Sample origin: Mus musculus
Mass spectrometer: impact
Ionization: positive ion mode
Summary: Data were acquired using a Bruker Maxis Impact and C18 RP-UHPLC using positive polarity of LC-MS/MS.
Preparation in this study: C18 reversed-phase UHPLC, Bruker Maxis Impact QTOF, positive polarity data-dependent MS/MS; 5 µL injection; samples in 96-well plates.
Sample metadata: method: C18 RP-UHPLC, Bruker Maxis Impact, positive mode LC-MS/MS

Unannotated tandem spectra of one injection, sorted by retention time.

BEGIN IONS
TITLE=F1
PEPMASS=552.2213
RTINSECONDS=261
144.072 35
184.071 46
534.213 64
536.221 49
552.222 999
END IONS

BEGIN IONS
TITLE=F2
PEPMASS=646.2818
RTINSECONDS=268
536.226 37
554.237 999
555.241 339
556.238 113
557.243 39
572.249 133
573.255 38
644.001 28
END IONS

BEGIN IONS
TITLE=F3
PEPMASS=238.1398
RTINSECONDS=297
94.063 61
108.075 35
109.062 136
117.066 46
119.082 39
135.104 34
136.109 377
137.094 46
148.073 229
149.080 37
162.086 46
178.119 999
179.122 104
238.139 44
END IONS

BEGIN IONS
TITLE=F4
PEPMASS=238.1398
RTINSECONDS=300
109.063 77
119.083 61
121.089 32
136.109 289
137.094 86
148.074 193
149.078 36
150.081 24
150.125 61
162.088 35
166.084 23
178.120 999
179.123 123
238.140 124
END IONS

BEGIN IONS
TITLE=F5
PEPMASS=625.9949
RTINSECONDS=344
99.984 39
416.968 16
456.988 17
475.989 20
476.991 20
477.986 31
478.986 31
539.999 50
541.000 103
559.004 32
567.232 17
622.023 169
623.023 999
624.027 177
END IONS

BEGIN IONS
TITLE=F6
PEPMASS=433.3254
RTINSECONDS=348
83.048 26
103.038 23
105.068 46
107.083 255
119.083 999
120.085 90
129.052 82
133.063 223
135.077 810
136.082 89
147.062 36
281.130 33
303.115 35
415.202 31
END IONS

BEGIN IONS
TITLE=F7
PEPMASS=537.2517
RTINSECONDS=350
91.053 20
107.083 82
111.041 26
119.084 930
120.087 68
123.053 999
124.056 64
129.053 64
133.063 24
135.078 388
136.081 40
147.062 37
281.136 51
415.205 26
END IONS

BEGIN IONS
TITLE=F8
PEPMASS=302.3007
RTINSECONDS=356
88.073 64
106.084 101
258.273 60
284.293 114
285.292 54
302.301 999
END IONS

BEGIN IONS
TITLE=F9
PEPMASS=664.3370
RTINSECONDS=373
188.091 64
361.272 81
538.881 300
556.892 353
574.906 241
579.911 123
580.296 78
592.915 999
593.920 62
597.924 93
610.927 580
615.932 563
616.945 74
633.945 97
END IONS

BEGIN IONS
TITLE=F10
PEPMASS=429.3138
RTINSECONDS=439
311.291 33
339.219 33
355.204 43
371.182 103
373.222 68
429.314 999
END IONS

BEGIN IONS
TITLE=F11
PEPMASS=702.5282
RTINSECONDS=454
89.058 340
133.084 999
134.087 84
175.096 52
177.109 486
178.112 36
221.134 90
265.164 42
425.283 40
459.273 71
503.300 564
504.304 136
505.308 33
702.528 242
END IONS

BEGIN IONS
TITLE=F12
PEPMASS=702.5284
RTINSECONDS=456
89.058 273
131.070 43
133.083 999
175.096 44
177.110 382
178.113 61
221.136 112
265.164 60
425.281 189
426.289 88
459.276 56
503.303 315
504.308 100
702.534 168
END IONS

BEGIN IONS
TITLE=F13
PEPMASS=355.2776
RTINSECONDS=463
285.167 51
286.175 24
303.179 139
355.278 999
END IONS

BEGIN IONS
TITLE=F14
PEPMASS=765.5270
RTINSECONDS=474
765.528 999
END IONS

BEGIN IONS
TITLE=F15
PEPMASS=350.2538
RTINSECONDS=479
112.025 190
121.033 83
130.999 391
136.063 55
149.010 393
167.022 119
223.047 396
231.139 116
295.192 193
313.202 453
314.206 88
331.213 999
332.213 187
END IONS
